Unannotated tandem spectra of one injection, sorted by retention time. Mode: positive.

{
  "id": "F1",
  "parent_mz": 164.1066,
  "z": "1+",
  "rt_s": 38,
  "Mz": [164.1064, 140.0616],
  "abundance": [100, 2]
}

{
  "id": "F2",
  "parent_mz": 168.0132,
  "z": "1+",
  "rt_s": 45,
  "Mz": [168.0123, 144.9970, 140.0813, 130.9813],
  "abundance": [6, 100, 4, 15]
}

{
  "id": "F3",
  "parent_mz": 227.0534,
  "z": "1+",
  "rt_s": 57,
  "Mz": [227.0521, 209.1645, 209.0926, 209.0418, 201.0227, 181.0488, 100.1116],
  "abundance": [100, 11, 1, 1, 1, 1, 14]
}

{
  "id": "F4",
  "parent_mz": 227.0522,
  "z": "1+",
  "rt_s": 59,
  "Mz": [227.0522, 209.1643, 209.0936, 209.0425, 201.0242, 181.0490, 100.1116],
  "abundance": [100, 37, 3, 5, 3, 3, 62]
}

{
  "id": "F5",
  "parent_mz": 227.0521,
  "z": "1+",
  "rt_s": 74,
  "Mz": [227.0521, 209.1644, 209.0927, 209.0414, 181.0482, 116.0698, 100.1116],
  "abundance": [70, 66, 6, 7, 4, 5, 100]
}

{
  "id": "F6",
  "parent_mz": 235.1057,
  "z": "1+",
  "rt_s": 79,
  "Mz": [235.1062, 217.0989, 217.0130, 151.0386, 111.0532],
  "abundance": [100, 3, 3, 41, 15]
}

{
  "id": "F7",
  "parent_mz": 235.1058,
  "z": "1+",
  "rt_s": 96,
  "Mz": [235.1061, 217.0989, 217.0137, 151.0387, 111.0533],
  "abundance": [100, 2, 3, 40, 16]
}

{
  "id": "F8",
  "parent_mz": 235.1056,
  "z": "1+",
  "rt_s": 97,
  "Mz": [235.1062, 217.0137, 207.0297, 151.0385, 111.0531],
  "abundance": [100, 4, 2, 39, 16]
}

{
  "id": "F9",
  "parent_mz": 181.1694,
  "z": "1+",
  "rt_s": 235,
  "Mz": [181.1693, 181.0852, 181.0739],
  "abundance": [100, 16, 66]
}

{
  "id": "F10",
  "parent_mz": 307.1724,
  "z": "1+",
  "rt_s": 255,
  "Mz": [307.1725, 186.1393, 185.1359],
  "abundance": [78, 8, 100]
}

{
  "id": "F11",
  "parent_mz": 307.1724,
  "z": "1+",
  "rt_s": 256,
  "Mz": [307.1731, 186.1395, 185.1361],
  "abundance": [80, 8, 100]
}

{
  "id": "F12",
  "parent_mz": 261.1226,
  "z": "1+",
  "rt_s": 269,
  "Mz": [243.1060, 149.0230],
  "abundance": [4, 100]
}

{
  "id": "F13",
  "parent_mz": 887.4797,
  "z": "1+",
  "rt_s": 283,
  "Mz": [887.4796, 494.2650, 493.2606, 476.2534, 475.2503, 436.2217, 435.2192, 417.2083],
  "abundance": [100, 9, 51, 9, 42, 3, 27, 5]
}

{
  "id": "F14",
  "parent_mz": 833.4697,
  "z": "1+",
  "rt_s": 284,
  "Mz": [833.4694],
  "abundance": [100]
}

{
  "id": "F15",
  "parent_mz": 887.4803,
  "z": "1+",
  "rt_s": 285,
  "Mz": [887.4785, 494.2634, 493.2603, 476.2533, 475.2497, 436.2240, 435.2184, 417.2078],
  "abundance": [100, 11, 42, 9, 38, 3, 20, 5]
}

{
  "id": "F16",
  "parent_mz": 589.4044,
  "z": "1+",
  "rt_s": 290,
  "Mz": [589.4031, 513.3513, 455.3097, 410.2757, 395.2524, 355.2570, 352.2342, 337.2110, 321.2159, 263.1743],
  "abundance": [100, 22, 18, 19, 8, 8, 42, 13, 6, 23]
}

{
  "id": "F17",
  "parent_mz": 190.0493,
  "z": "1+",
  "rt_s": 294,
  "Mz": [190.0495, 146.0595],
  "abundance": [100, 2]
}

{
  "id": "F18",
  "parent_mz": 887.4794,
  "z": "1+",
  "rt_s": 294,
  "Mz": [495.2650, 494.2632, 493.2599, 477.2563, 476.2527, 475.2491, 436.2221, 435.2184, 418.2114, 417.2067],
  "abundance": [53, 100, 91, 24, 53, 39, 47, 52, 24, 22]
}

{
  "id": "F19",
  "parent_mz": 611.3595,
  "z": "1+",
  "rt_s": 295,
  "Mz": [611.3588, 89.0592],
  "abundance": [100, 1]
}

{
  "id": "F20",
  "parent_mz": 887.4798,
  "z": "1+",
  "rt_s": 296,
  "Mz": [887.4790, 551.3011, 495.2648, 494.2636, 493.2604, 476.2531, 475.2500, 436.2224, 435.2186, 417.2087],
  "abundance": [100, 8, 7, 29, 60, 13, 29, 11, 31, 16]
}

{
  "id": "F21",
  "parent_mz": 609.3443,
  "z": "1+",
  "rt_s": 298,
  "Mz": [609.3434, 317.1530],
  "abundance": [100, 1]
}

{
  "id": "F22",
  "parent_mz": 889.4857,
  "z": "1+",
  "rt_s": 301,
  "Mz": [889.4835, 553.3061, 495.2660, 494.2632, 493.2595, 477.2552, 476.2532, 475.2490, 436.2211, 435.2171],
  "abundance": [100, 20, 66, 66, 52, 20, 25, 17, 18, 17]
}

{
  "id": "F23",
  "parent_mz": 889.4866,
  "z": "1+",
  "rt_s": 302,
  "Mz": [889.4848, 553.3082, 552.3065, 495.2658, 494.2635, 493.2599, 477.2561, 476.2524, 475.2502, 436.2213],
  "abundance": [100, 26, 18, 72, 81, 58, 22, 24, 20, 19]
}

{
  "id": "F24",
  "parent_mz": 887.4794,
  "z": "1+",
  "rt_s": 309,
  "Mz": [887.4788, 552.3054, 551.3019, 494.2638, 493.2604, 476.2533, 475.2499, 435.2187, 418.2111, 417.2081],
  "abundance": [30, 32, 41, 59, 100, 13, 22, 22, 11, 23]
}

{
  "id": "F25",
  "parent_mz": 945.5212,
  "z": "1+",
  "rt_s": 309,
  "Mz": [945.5197, 552.3041, 551.3012, 534.2937, 533.2911, 494.2633, 493.2599, 476.2527, 475.2495, 435.2188],
  "abundance": [100, 8, 20, 8, 19, 13, 44, 8, 21, 8]
}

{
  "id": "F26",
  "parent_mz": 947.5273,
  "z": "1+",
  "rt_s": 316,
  "Mz": [947.5261, 553.3081, 552.3058, 535.2960, 495.2648, 494.2629, 493.2608, 477.2535, 476.2542, 475.2513],
  "abundance": [100, 9, 9, 8, 17, 19, 15, 7, 9, 8]
}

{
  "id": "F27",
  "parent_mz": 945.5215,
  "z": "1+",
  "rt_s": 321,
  "Mz": [945.5197, 552.3047, 551.3019, 534.2938, 533.2920, 494.2634, 493.2598, 476.2526, 475.2494, 435.2172],
  "abundance": [50, 56, 47, 30, 31, 92, 100, 45, 46, 21]
}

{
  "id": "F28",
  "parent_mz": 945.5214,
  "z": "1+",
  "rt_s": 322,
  "Mz": [945.5199, 552.3041, 551.3015, 534.2942, 533.2912, 494.2633, 493.2603, 476.2535, 475.2494, 435.2181],
  "abundance": [100, 44, 48, 28, 32, 69, 94, 33, 48, 22]
}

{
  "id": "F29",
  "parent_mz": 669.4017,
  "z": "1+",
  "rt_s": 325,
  "Mz": [669.4008, 152.0561],
  "abundance": [100, 1]
}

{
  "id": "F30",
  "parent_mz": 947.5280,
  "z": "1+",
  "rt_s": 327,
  "Mz": [947.5270, 553.3074, 552.3061, 551.3025, 495.2661, 494.2638, 493.2605, 477.2563, 476.2539, 475.2503],
  "abundance": [100, 35, 33, 21, 30, 34, 33, 11, 14, 13]
}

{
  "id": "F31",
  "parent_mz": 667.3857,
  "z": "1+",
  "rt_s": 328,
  "Mz": [667.3848, 375.1960],
  "abundance": [100, 1]
}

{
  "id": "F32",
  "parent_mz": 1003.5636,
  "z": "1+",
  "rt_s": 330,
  "Mz": [1003.5668, 592.3317, 553.3040, 552.3040, 551.3021, 534.2975, 533.2929, 494.2649, 493.2610, 476.2505],
  "abundance": [28, 25, 25, 100, 88, 60, 63, 78, 93, 24]
}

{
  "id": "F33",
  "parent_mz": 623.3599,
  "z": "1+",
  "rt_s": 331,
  "Mz": [623.3597, 325.1281],
  "abundance": [100, 1]
}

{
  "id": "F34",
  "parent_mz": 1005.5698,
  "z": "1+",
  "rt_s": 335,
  "Mz": [1005.5677, 553.3080, 552.3061, 551.3030, 535.2974, 534.2957, 533.2925, 495.2668, 494.2636, 493.2624],
  "abundance": [100, 11, 15, 10, 9, 10, 10, 8, 12, 11]
}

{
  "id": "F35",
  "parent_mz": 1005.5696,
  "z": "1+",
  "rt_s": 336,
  "Mz": [1005.5682, 553.3069, 552.3049, 551.3018, 534.2955, 533.2921, 495.2652, 494.2628, 493.2610, 475.2485],
  "abundance": [100, 11, 14, 12, 11, 9, 9, 13, 11, 5]
}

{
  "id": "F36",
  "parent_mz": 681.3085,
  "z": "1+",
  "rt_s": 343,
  "Mz": [681.3039, 562.3629, 561.3593],
  "abundance": [100, 9, 58]
}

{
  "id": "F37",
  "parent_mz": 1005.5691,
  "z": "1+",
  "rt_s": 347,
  "Mz": [1005.5684, 553.3073, 552.3052, 551.3033, 535.2953, 534.2959, 533.2911, 495.2653, 494.2628, 493.2604],
  "abundance": [100, 17, 20, 15, 8, 11, 9, 9, 18, 13]
}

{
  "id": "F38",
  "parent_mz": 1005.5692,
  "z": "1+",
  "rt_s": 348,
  "Mz": [1005.5686, 553.3076, 552.3052, 551.3028, 535.2983, 534.2939, 533.2903, 495.2664, 494.2625, 493.2602],
  "abundance": [100, 18, 19, 11, 8, 10, 8, 8, 12, 14]
}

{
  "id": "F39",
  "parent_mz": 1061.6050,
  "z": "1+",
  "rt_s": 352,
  "Mz": [1061.6089, 610.3475, 609.3454, 592.3370, 552.3063, 551.3029, 534.2953, 533.2916, 494.2623, 493.2610],
  "abundance": [39, 50, 35, 46, 100, 99, 42, 45, 41, 67]
}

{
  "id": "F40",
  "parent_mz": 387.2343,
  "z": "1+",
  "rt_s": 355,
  "Mz": [387.2344],
  "abundance": [100]
}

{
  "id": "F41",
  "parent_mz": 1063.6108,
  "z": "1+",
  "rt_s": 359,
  "Mz": [1063.6097, 610.3441, 592.3333, 553.3074, 552.3068, 551.3017, 534.2944, 533.2914, 494.2644, 493.2612],
  "abundance": [100, 7, 7, 12, 15, 13, 6, 7, 6, 8]
}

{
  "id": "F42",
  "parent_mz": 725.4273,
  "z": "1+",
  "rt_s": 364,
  "Mz": [725.4266, 491.2789, 433.2403],
  "abundance": [100, 1, 1]
}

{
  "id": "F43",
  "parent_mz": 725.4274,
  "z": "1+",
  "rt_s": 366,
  "Mz": [725.4269, 491.2834, 433.2389, 315.1773],
  "abundance": [100, 1, 1, 1]
}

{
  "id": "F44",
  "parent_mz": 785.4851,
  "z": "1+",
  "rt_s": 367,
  "Mz": [785.4835, 784.4700],
  "abundance": [100, 2]
}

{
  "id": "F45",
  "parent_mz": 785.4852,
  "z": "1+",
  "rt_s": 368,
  "Mz": [785.4837],
  "abundance": [100]
}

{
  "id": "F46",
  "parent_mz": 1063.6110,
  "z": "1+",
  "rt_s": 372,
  "Mz": [1063.6101, 611.3506, 610.3474, 553.3063, 552.3063, 551.3010, 535.2955, 534.2964, 533.2914, 494.2624],
  "abundance": [100, 9, 9, 15, 20, 14, 8, 8, 7, 7]
}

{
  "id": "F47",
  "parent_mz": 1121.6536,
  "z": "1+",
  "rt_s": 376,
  "Mz": [1121.6510, 611.3497, 610.3458, 609.3405, 593.3355, 592.3396, 553.3069, 552.3051, 551.3022, 493.2604],
  "abundance": [100, 11, 13, 6, 6, 9, 11, 18, 12, 6]
}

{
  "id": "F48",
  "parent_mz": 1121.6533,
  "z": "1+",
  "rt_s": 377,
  "Mz": [1121.6517, 611.3517, 610.3484, 609.3426, 592.3374, 553.3076, 552.3069, 551.3029, 533.2958, 493.2601],
  "abundance": [100, 9, 10, 9, 9, 10, 13, 12, 6, 7]
}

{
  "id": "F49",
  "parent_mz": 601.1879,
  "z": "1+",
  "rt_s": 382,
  "Mz": [601.1812, 483.1453, 437.7091, 414.7517, 365.1193, 313.1108, 295.1796, 290.2297, 217.0860, 115.0760],
  "abundance": [100, 6, 6, 6, 21, 6, 6, 5, 8, 6]
}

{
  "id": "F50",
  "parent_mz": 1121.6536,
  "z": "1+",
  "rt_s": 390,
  "Mz": [1121.6528, 611.3494, 610.3488, 609.3434, 593.3392, 592.3297, 553.3071, 552.3065, 551.3018, 535.2922],
  "abundance": [100, 11, 14, 9, 9, 8, 14, 15, 13, 7]
}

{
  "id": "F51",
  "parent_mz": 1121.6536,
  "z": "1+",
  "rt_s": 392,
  "Mz": [1121.6503, 611.3512, 610.3446, 609.3419, 593.3422, 592.3349, 553.3049, 552.3060, 551.3002, 534.2963],
  "abundance": [100, 11, 13, 6, 8, 7, 11, 16, 11, 7]
}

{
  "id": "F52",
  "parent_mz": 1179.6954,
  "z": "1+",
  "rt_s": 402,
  "Mz": [1179.6932, 668.3890, 667.3845, 650.3784, 610.3474, 609.3437, 592.3359, 591.3308, 552.3060, 551.3021],
  "abundance": [100, 16, 16, 15, 33, 26, 16, 15, 25, 27]
}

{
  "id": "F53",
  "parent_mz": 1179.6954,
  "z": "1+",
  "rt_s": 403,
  "Mz": [1179.6954, 1177.6919, 668.3939, 611.3501, 610.3478, 609.3438, 592.3373, 591.3347, 552.3063, 551.3036],
  "abundance": [100, 22, 14, 11, 23, 27, 13, 11, 20, 26]
}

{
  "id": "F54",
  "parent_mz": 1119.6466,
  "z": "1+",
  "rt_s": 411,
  "Mz": [1119.6449, 668.3885, 667.3847, 610.3474, 609.3435, 592.3347, 591.3349, 552.3047, 551.3019, 533.2896],
  "abundance": [50, 43, 57, 69, 100, 23, 34, 43, 82, 41]
}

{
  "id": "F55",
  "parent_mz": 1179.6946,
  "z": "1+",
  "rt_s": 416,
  "Mz": [1179.6941, 668.3896, 667.3853, 650.3763, 611.3489, 610.3463, 609.3436, 592.3372, 552.3060, 551.3019],
  "abundance": [100, 18, 11, 12, 14, 26, 24, 12, 22, 23]
}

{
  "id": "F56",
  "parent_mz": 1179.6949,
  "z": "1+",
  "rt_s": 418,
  "Mz": [1179.6925, 668.3870, 667.3867, 611.3512, 610.3463, 609.3409, 592.3375, 591.3289, 552.3046, 551.3005],
  "abundance": [100, 20, 12, 17, 33, 26, 16, 13, 23, 28]
}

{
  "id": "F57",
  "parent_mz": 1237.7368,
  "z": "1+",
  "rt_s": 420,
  "Mz": [1237.7335, 668.3871, 667.3862, 650.3785, 611.3512, 610.3470, 609.3458, 591.3361, 552.3063, 551.3030],
  "abundance": [100, 24, 13, 11, 12, 29, 21, 11, 20, 18]
}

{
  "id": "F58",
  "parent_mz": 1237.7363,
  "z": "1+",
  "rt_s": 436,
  "Mz": [1237.7340, 669.3944, 668.3849, 667.3854, 611.3533, 610.3467, 609.3440, 592.3411, 552.3057, 551.3039],
  "abundance": [100, 12, 21, 13, 11, 24, 19, 11, 15, 17]
}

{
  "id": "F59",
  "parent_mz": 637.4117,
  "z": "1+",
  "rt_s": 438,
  "Mz": [637.4105, 635.3965],
  "abundance": [100, 1]
}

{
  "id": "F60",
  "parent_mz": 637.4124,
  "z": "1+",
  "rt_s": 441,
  "Mz": [637.4113, 636.3998],
  "abundance": [100, 27]
}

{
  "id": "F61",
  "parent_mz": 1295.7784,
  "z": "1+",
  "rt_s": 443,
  "Mz": [1295.7761, 726.4288, 725.4290, 669.3877, 668.3896, 667.3854, 611.3525, 610.3464, 609.3425, 551.3028],
  "abundance": [100, 20, 16, 16, 37, 24, 15, 29, 38, 21]
}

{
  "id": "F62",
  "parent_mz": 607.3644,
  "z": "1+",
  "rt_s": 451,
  "Mz": [607.3644, 561.3591],
  "abundance": [100, 2]
}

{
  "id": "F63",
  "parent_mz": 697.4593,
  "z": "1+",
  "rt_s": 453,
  "Mz": [697.6100, 697.4592, 696.6064, 696.5629, 696.4568],
  "abundance": [3, 100, 2, 2, 72]
}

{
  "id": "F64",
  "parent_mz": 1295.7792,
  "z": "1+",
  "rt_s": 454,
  "Mz": [1295.7764, 726.4194, 669.3813, 668.3906, 667.3735, 611.3427, 610.3515, 609.3427, 552.3003, 551.2971],
  "abundance": [100, 12, 11, 17, 14, 15, 18, 19, 10, 15]
}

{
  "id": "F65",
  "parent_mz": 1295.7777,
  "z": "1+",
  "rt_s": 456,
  "Mz": [1295.7753, 726.4149, 708.4059, 669.3802, 668.3940, 667.3778, 611.3402, 610.3466, 609.3443, 551.2972],
  "abundance": [100, 11, 11, 12, 21, 18, 13, 23, 22, 13]
}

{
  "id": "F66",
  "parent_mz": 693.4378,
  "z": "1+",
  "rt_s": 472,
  "Mz": [693.4374],
  "abundance": [100]
}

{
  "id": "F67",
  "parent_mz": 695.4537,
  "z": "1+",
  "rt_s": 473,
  "Mz": [695.4521, 694.4409],
  "abundance": [100, 41]
}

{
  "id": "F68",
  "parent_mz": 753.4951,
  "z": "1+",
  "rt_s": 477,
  "Mz": [753.4945],
  "abundance": [100]
}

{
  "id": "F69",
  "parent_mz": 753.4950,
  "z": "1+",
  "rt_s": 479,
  "Mz": [753.4946],
  "abundance": [100]
}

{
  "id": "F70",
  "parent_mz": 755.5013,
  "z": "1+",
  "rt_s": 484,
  "Mz": [755.5006, 753.4948],
  "abundance": [100, 20]
}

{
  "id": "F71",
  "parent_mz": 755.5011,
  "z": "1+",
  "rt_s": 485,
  "Mz": [755.5008, 753.4949],
  "abundance": [100, 42]
}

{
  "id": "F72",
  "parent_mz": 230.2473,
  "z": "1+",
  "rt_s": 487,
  "Mz": [230.2471, 230.0958, 230.0145, 229.0977, 229.0803, 229.0035],
  "abundance": [41, 95, 100, 11, 9, 13]
}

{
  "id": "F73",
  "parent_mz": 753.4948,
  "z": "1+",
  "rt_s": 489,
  "Mz": [753.6630, 753.6123, 753.4945],
  "abundance": [3, 3, 100]
}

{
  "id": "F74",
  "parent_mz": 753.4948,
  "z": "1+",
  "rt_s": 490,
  "Mz": [753.6115, 753.4947],
  "abundance": [3, 100]
}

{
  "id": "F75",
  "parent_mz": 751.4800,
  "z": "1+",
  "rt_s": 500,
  "Mz": [751.4787],
  "abundance": [100]
}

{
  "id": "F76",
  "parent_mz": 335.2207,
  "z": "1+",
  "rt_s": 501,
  "Mz": [335.2184, 317.2105, 299.2000, 293.1364, 289.2162, 271.2055, 247.1687, 201.1635, 109.1010, 89.0594],
  "abundance": [100, 4, 2, 2, 2, 5, 2, 14, 2, 3]
}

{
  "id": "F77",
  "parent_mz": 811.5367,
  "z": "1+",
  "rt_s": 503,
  "Mz": [811.6648, 811.5357],
  "abundance": [4, 100]
}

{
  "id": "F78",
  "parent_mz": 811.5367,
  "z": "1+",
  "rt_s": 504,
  "Mz": [811.5365],
  "abundance": [100]
}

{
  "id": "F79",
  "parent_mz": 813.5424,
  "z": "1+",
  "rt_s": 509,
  "Mz": [813.5417, 811.5358],
  "abundance": [100, 63]
}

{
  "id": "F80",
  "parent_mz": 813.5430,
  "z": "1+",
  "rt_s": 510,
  "Mz": [813.5416, 811.5356],
  "abundance": [100, 73]
}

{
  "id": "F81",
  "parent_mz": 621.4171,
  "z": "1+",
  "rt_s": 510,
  "Mz": [621.4160, 620.4043],
  "abundance": [100, 29]
}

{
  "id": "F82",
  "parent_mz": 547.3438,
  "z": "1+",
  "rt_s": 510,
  "Mz": [547.3435, 329.1629],
  "abundance": [100, 1]
}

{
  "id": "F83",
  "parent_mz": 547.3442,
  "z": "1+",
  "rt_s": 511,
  "Mz": [547.3439],
  "abundance": [100]
}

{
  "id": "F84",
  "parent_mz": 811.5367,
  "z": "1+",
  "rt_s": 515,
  "Mz": [811.5358],
  "abundance": [100]
}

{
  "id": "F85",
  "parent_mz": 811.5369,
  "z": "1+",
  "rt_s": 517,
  "Mz": [811.5364, 809.5212],
  "abundance": [100, 14]
}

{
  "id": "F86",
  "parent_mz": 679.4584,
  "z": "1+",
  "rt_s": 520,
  "Mz": [679.4592],
  "abundance": [100]
}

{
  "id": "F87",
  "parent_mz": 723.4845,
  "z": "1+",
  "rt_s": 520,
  "Mz": [723.4844],
  "abundance": [100]
}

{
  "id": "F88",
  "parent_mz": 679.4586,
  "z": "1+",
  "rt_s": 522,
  "Mz": [679.6039, 679.5576, 679.4588],
  "abundance": [3, 3, 100]
}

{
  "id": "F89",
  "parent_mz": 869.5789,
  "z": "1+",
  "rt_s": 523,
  "Mz": [869.7869, 869.7202, 869.5781],
  "abundance": [3, 4, 100]
}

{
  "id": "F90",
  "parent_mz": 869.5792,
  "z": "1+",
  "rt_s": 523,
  "Mz": [869.7880, 869.7203, 869.5784],
  "abundance": [3, 4, 100]
}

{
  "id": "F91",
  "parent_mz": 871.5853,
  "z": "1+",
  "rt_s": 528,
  "Mz": [871.5839, 869.5781],
  "abundance": [100, 11]
}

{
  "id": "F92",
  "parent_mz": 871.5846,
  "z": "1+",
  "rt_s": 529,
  "Mz": [871.5847, 869.5783],
  "abundance": [100, 6]
}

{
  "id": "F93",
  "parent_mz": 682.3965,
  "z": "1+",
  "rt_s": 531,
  "Mz": [503.3197, 329.1934, 313.1964, 271.1519, 257.1353, 255.1563, 241.1405, 213.1092, 155.0679, 139.0727],
  "abundance": [55, 75, 87, 74, 100, 78, 61, 82, 70, 80]
}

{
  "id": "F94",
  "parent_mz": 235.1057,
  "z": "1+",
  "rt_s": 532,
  "Mz": [235.1057, 152.0420, 151.0387, 111.0533],
  "abundance": [100, 3, 55, 23]
}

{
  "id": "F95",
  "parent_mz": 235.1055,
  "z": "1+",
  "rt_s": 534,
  "Mz": [235.1057, 151.0388, 111.0533],
  "abundance": [100, 45, 17]
}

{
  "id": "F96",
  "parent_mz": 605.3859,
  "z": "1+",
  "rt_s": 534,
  "Mz": [605.3853],
  "abundance": [100]
}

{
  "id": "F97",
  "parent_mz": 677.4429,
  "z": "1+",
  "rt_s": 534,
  "Mz": [677.4420],
  "abundance": [100]
}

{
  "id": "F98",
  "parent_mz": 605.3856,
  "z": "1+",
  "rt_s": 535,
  "Mz": [605.3855],
  "abundance": [100]
}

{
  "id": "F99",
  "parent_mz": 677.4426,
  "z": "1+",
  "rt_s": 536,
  "Mz": [677.4417],
  "abundance": [100]
}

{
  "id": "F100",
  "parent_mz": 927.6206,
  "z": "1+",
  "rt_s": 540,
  "Mz": [927.8500, 927.7751, 927.6191],
  "abundance": [3, 5, 100]
}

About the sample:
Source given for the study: environmental samples
Acquired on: LTQ Orbitrap Elite
Study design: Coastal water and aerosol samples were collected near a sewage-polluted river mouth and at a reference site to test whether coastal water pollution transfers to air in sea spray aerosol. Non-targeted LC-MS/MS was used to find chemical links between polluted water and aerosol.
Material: sea spray aerosol on filter
Title: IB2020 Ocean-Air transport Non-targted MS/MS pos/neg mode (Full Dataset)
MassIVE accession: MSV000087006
